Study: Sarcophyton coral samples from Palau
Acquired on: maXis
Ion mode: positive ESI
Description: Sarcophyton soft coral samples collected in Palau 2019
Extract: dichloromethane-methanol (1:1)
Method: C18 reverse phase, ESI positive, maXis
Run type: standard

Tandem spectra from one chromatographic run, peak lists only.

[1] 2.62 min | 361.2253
361.225 100
359.210 38
341.198 4
301.171 3
303.182 3
155.062 3
199.129 2
131.058 2
107.054 2
163.053 2
157.079 2
149.106 2
173.107 2
161.073 2
331.209 2

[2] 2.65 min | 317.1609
271.116 100
133.075 97
119.057 86
107.055 76
105.039 71
161.072 57
145.075 49
143.059 49
171.094 49
147.092 48
93.037 47
177.067 46
121.073 46
131.059 44
157.077 43
159.093 42
197.112 41
161.109 40
175.088 38
183.094 35
135.090 34
185.111 33
79.019 32
91.021 32
95.054 31
169.080 31
135.054 30
317.160 30
149.070 27
173.112 27
129.043 26
163.088 25
109.034 25
155.062 25
165.067 25
213.145 23

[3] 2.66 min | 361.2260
361.225 100
359.208 51
341.199 7
301.165 7
93.038 5
171.093 5
107.056 4
161.072 4
203.085 4
201.143 4
147.054 4
159.094 3
121.036 3
95.052 3
331.213 3
157.076 3
159.054 3
121.073 3
175.007 3
95.018 3
163.057 3
119.055 3
169.077 2
177.030 2
134.075 2
303.146 2
303.180 2
145.074 2

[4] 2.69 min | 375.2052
375.205 100
373.187 35
357.191 16
373.156 8
105.040 8
333.188 7
317.162 6
161.074 6
358.193 6
331.178 5
329.160 5
159.093 5
147.055 5
181.084 4
197.112 4
159.055 4
157.076 4
234.104 4
109.035 4
175.051 3
123.052 3
203.084 3
120.061 3
312.898 3
177.068 3
215.084 3
135.058 3
163.095 3
145.078 3
245.917 3
121.072 3
299.144 3
213.108 3
119.058 3
357.158 3
333.152 3

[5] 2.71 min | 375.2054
375.206 100
373.189 34
357.198 12
358.196 7
105.038 7
359.209 5
187.091 5
121.072 4
247.114 4
143.059 4
341.163 4
163.090 4
159.094 4
327.149 4
359.180 4
159.059 4
317.163 3
145.077 3
91.021 3
169.080 3
189.106 3
345.194 3
301.137 3
149.070 3
233.136 3
161.073 3
331.217 3
119.057 3
329.179 3
157.075 3
355.171 3
149.031 3
333.176 3
250.961 3
135.050 3
303.142 3

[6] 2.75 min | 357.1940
357.194 100
93.038 20
355.178 19
107.054 16
157.074 15
319.145 15
301.163 14
147.090 12
121.071 11
189.083 11
301.140 11
119.057 11
135.089 10
161.108 10
149.072 9
175.088 9
147.053 9
213.146 9
178.072 8
173.109 7
159.089 7
131.058 7
180.077 7
109.068 7
246.138 6
315.144 6
355.214 6
175.124 6
145.074 6
185.112 6
187.128 6
211.131 6
217.062 6
201.107 6
267.039 6
182.941 6

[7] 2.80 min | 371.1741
371.172 100
329.201 37
369.164 32
355.178 31
247.916 30
135.053 27
149.073 26
100.939 21
297.973 21
355.942 19
107.053 17
133.072 16
277.099 15
229.900 15
169.073 15
173.074 15
339.146 14
357.199 14

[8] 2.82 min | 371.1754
371.172 100
369.156 31
100.940 23
105.042 22
276.966 22
355.176 22
243.924 21
147.093 20
285.939 20
203.044 19
159.089 17
195.052 17
247.914 17
142.053 17
188.101 17
168.087 16
227.910 16
109.074 16
355.947 16
287.930 16
131.059 15
163.091 15
259.121 15
299.115 15
317.984 15

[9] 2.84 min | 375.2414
373.190 100
375.238 99
357.195 17
333.197 12
359.213 12
145.078 11
93.037 11
130.974 10
95.053 10
119.056 9
109.037 9
148.986 8
355.178 8
211.128 7
301.168 7
157.080 7
105.037 7
213.104 6
271.120 6
345.230 6
185.111 6
163.087 6
341.164 6
313.175 6
189.106 6
133.894 6
317.157 6
79.020 5
133.036 5
142.972 5
143.059 5
357.155 5
135.052 5
203.085 5
187.125 5
277.137 5

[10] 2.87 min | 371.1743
371.171 100
369.160 38
339.145 38
271.924 32
229.905 31
247.915 31
271.115 30
187.049 26
133.075 25
131.058 23
355.947 22
369.199 22
171.091 21
297.976 20
151.086 19
105.039 19
243.115 18
175.062 17
275.093 17
123.051 16
244.907 16
313.928 16
173.105 15
311.934 15
288.966 15
161.072 15
341.156 15

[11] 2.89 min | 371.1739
371.176 100
369.155 61
100.938 40
58.923 35
135.053 35
106.021 32
313.929 31
204.959 31
355.947 29
187.052 28
339.144 27
355.180 25
201.072 23
145.076 23
119.054 22
369.193 22
257.103 21
133.072 21
163.050 20
325.169 20
353.171 20
203.082 20
247.919 19
175.088 19

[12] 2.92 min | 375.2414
375.241 100
373.189 50
333.192 14
357.194 9
359.210 6
107.056 4
315.182 3
319.142 3
317.198 3
131.058 3
357.158 3
319.178 3
355.181 3
123.052 3
334.193 3
247.118 3
197.112 3
173.110 2
341.206 2
135.054 2
358.194 2
223.128 2
331.201 2

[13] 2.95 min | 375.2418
373.190 100
375.242 100
333.193 13
315.178 7
357.193 6
357.155 6
359.209 5
145.074 5
163.051 5
159.094 5
93.037 4

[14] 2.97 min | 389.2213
343.213 100
387.206 26
389.219 25
344.217 20
345.230 6
359.178 5
345.196 5
333.159 4

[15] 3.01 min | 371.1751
371.176 100
369.159 13
313.929 12
187.056 10
93.039 10
147.094 9
369.195 8
100.939 7
280.961 7
135.053 7
325.168 7
179.084 7
151.085 6
247.920 6
131.059 6
135.090 6
119.055 6
187.088 6
127.047 5

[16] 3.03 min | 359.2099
359.209 100
341.197 14
357.194 8
301.165 5
342.202 5
157.078 2
121.074 2
131.057 2
343.183 2
189.107 1
107.057 1
183.096 1
147.091 1
133.074 1
302.166 1
105.041 1
143.057 1
175.090 1
225.110 1
159.010 1
205.104 1
135.087 1
159.094 1
169.076 1
179.079 1
299.152 1
95.054 1
159.054 1
273.053 1
231.115 1
249.850 1
329.209 1
84.929 1
137.073 1
132.904 1
277.055 1

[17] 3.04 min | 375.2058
375.206 100
373.192 80
107.054 9
357.190 9
315.148 7
175.087 7
327.140 7
317.163 6
151.051 6
359.212 6
131.058 6
355.173 6
135.053 6
183.094 6
319.175 5
130.975 5
145.075 5
119.059 4
201.021 4
169.080 4
233.058 4
171.096 4
275.153 4
211.097 4
133.073 4
81.035 4
95.021 4
199.093 4
271.156 3
161.074 3
155.058 3
315.184 3
261.131 3

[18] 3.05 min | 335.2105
119.057 100
147.092 70
159.094 69
133.074 68
121.073 55
157.078 54
107.055 52
105.039 47
145.077 44
173.111 44
161.108 41
175.126 41
149.070 37
93.038 35
131.058 34
135.090 31
95.054 31
151.087 29
183.095 25
149.107 24
125.067 24
123.090 24
171.094 23
143.058 22
227.164 21
175.088 21
123.052 20
135.051 18
97.034 18
79.020 18
199.127 18
99.013 18
111.052 18
144.067 18
163.086 17
129.042 16

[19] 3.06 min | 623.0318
623.031 100
540.003 86
477.985 31
558.014 25
393.962 18
475.989 15
455.982 15
413.971 11
415.966 10
331.943 9
541.006 9
351.950 7
289.930 5
457.977 5
353.945 4

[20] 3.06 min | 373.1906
373.189 100
355.177 21
371.172 7
357.194 5
356.183 5
247.917 5
119.057 4
233.098 3
100.938 3
197.076 3
327.186 3
331.179 2
138.964 2
117.040 2
165.064 2
329.196 2
317.172 2
163.049 2
173.070 2
333.196 2
147.058 2
243.917 2
105.039 2
285.134 2
175.052 2
125.066 2
93.040 2
188.957 2
126.074 2

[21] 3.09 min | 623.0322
623.031 100
540.004 78
477.986 28
558.015 25
475.990 17
455.983 15
393.963 15
413.970 12
415.964 11
541.005 9
331.944 8
351.950 6
457.980 5
289.930 4
353.947 4

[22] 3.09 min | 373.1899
373.190 100
355.176 28
371.175 11
163.050 6
356.184 4
119.055 4
247.917 4
159.093 4
209.111 4
355.947 3
146.080 3
357.191 3
143.058 3
169.079 3
157.074 3
253.143 3
189.071 3
285.134 3
159.055 2
161.075 2
133.073 2
217.101 2
105.040 2
295.156 2
201.069 2
95.053 2
211.130 2
288.972 2
135.055 2
185.078 2

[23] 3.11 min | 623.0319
623.031 100
540.004 89
477.985 34
558.015 28
393.963 20
475.989 19
455.981 17
415.967 12
413.971 11
331.943 11
541.007 10
351.950 8
457.979 7
289.931 6
269.923 5
353.946 4
395.959 4
373.956 4
287.934 4

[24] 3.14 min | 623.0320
623.032 100
540.004 88
477.985 33
558.015 30
393.962 21
475.989 20
455.983 18
413.971 13
415.965 12
331.943 11
541.007 9
351.950 8
457.979 6
289.930 6
290.914 5
395.958 4
559.017 4
478.984 4
353.948 4
329.948 4
291.926 4
269.923 4
373.955 4

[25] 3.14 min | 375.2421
375.241 100
373.191 22
355.178 5
161.073 2
147.055 2
163.050 2
357.193 2
209.111 2
119.058 2
157.075 2
135.054 1
359.207 1
197.112 1
135.090 1
329.198 1
145.075 1
331.175 1
107.053 1
173.105 1
185.111 1
143.061 1
343.207 1
179.063 1
159.094 1
275.144 1
291.146 1
91.021 1
171.095 1
317.159 1
183.096 1
345.161 1
117.044 1
333.190 1
133.072 1
95.054 1
105.040 1

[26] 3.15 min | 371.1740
371.176 100
355.177 51
369.161 50
121.072 38
187.053 31
243.118 27
163.053 26
134.008 25
288.969 24
369.193 22
158.084 20
147.094 20
247.919 20
159.095 20
177.070 19
173.111 19
125.068 18
201.069 18
109.039 18
337.159 18
319.140 17
142.979 17
109.066 17
138.962 17
229.902 16
295.159 16
339.148 16
271.119 15
355.950 15

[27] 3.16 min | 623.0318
623.032 100
540.004 84
477.985 32
558.017 27
393.964 21
475.990 20
455.983 16
413.971 12
541.006 11
415.965 10
331.943 9
351.950 7
457.978 5
289.931 5
353.946 4
329.949 4
478.985 4
269.922 4

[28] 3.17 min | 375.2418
375.241 100
373.189 45
331.178 6
105.041 6
145.075 5
355.179 5
357.196 4
119.056 4
171.092 4
359.215 4
333.193 3
317.161 3
329.200 3
217.102 3
149.071 3
91.019 3
356.191 3
251.111 3
189.104 2
161.071 2
343.202 2
95.019 2
185.111 2
345.191 2
225.110 2
259.117 2
315.146 2
224.100 2
147.058 2
211.130 2
358.219 2
121.036 2
201.103 2
235.048 2
299.152 2
341.165 2

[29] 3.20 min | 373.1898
373.189 100
371.174 53
355.176 15
356.184 13
301.128 13
247.921 8
299.151 8
341.165 8
273.097 7
93.038 7
233.137 7
143.061 6
287.941 5
229.902 5
259.083 5
157.075 5
234.134 5
357.193 4
257.100 4
130.975 4
133.076 4
151.048 4
173.076 4
297.973 4

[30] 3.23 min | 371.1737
371.174 100
119.057 17
355.181 14
147.091 14
247.920 13
355.942 13
133.076 12
147.055 12
369.197 12
245.921 11
105.039 10
339.140 9
81.035 9
58.922 8
163.049 8
79.021 8
285.939 8
318.985 8
231.072 7

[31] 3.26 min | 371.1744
371.177 100
355.178 37
247.917 32
369.157 30
339.149 30
143.057 23
58.924 21
315.153 20
151.093 19
354.166 17
201.070 16
173.115 15
93.036 14
165.067 14
109.073 14
307.979 14
331.940 14
358.952 14
159.098 14
285.934 14
343.216 13
297.974 13
353.945 13
259.078 12

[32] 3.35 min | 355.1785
355.178 100
107.056 8
145.075 6
133.074 4
149.072 4
177.106 3
91.021 3
159.093 3
185.114 3
109.070 3
105.039 3
146.078 3
121.072 3
119.056 3
353.158 3
157.077 3
93.036 3
165.066 3
175.052 3
151.090 3
163.007 2
83.017 2
110.038 2
256.875 2
143.029 2
167.084 2
81.036 2
135.087 2
215.087 2
137.071 2
235.079 2
120.061 2
178.069 2
227.036 2
169.079 2
131.060 2

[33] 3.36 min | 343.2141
343.214 100
341.199 23
119.056 7
133.075 7
175.089 6
135.054 6
105.038 5
107.056 5
121.073 5
161.070 4
227.164 4
95.053 4
173.109 4
131.057 4
170.089 4
121.037 4
206.910 3
157.078 3
313.200 3
177.141 3
213.112 3
117.040 3
120.062 3
215.058 3
160.897 3
109.034 3
209.111 3
220.112 3

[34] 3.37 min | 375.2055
375.206 100
373.188 63
357.196 12
317.158 10
181.080 9
133.074 8
105.039 8
169.075 8
171.096 8
147.056 7
313.166 7
161.070 7
145.076 7
215.127 7
157.077 7
107.055 7
233.104 7
119.057 6
195.094 6
121.073 6
333.198 6
319.177 6
173.074 6
275.117 6
84.926 6
185.112 6
197.113 6
130.977 6
255.159 5
318.160 5
159.054 5
228.132 5
331.177 5
177.066 4
149.069 4
185.076 4

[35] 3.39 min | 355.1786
355.180 100
133.075 16
353.179 15
105.038 15
107.055 15
161.072 13
159.092 13
149.074 11
91.020 10
119.055 10
123.053 9
175.088 9
135.054 9
140.994 9
211.131 8
145.074 8
131.055 8
339.182 8
285.135 8
313.162 8
279.073 8
329.198 8
137.068 7
101.032 7
239.032 7
147.090 7
166.984 7
220.916 7
107.019 7
242.036 7
163.089 7
225.067 7
176.127 6
237.057 6
123.090 6
157.077 6

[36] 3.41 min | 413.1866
413.186 100
353.162 21
373.189 6
354.167 4
169.079 3
171.093 3
105.042 3
189.069 2
211.130 2
255.122 2
355.177 2
157.078 2
371.174 2
135.055 2
117.042 2
163.087 2
133.075 2
95.014 2
93.039 2
201.072 2
161.072 2
107.055 1
149.033 1
95.053 1
203.088 1
194.088 1
79.020 1
149.067 1
119.056 1
351.145 1
337.159 1
160.102 1
131.058 1
183.096 1
175.053 1
163.052 1

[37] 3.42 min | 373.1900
373.191 100
371.176 55
161.072 18
355.183 17
159.095 12
211.091 12
111.048 11
157.078 11
143.060 11
357.198 10
197.113 10
197.084 10
135.056 10
285.138 10
149.072 9
255.121 9
313.935 9
149.035 9
121.074 8
331.175 8
93.038 8
119.057 8
169.078 8
123.052 8
208.101 7
145.073 7
215.094 7
203.087 7
203.045 7
271.918 7
315.190 7
175.051 6

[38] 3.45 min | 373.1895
373.190 100
371.175 46
247.916 20
93.038 15
145.075 15
157.077 14
287.117 12
149.073 11
331.177 11
357.197 9
355.943 9
250.920 8
353.950 8
285.932 8
177.069 7
197.116 7
248.966 7
105.038 7
191.942 7
91.023 7
119.055 7
245.099 7
109.034 7
135.051 6

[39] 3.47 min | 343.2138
343.214 100
341.198 64
105.039 21
159.091 14
143.059 13
157.077 11
145.080 8
121.071 8
109.071 7
211.127 7
107.053 6
168.069 6
94.042 6
169.082 6
241.037 6
142.048 5
161.110 5
176.973 5
149.069 5
301.134 5
315.177 5
155.061 5
285.178 5
177.071 5
119.058 5
149.032 5
224.136 5

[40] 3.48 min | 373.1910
373.190 100
371.172 60
357.196 29
287.113 14
159.091 12
247.914 10
157.077 10
195.093 10
151.088 8
189.075 8
163.053 8
201.070 8
331.173 8
183.096 8
164.059 7
209.117 7
308.981 7
271.913 7
131.061 7
327.145 7
123.016 7
158.080 7
220.111 7
183.045 6
145.075 6
325.159 6
117.043 6
329.170 6
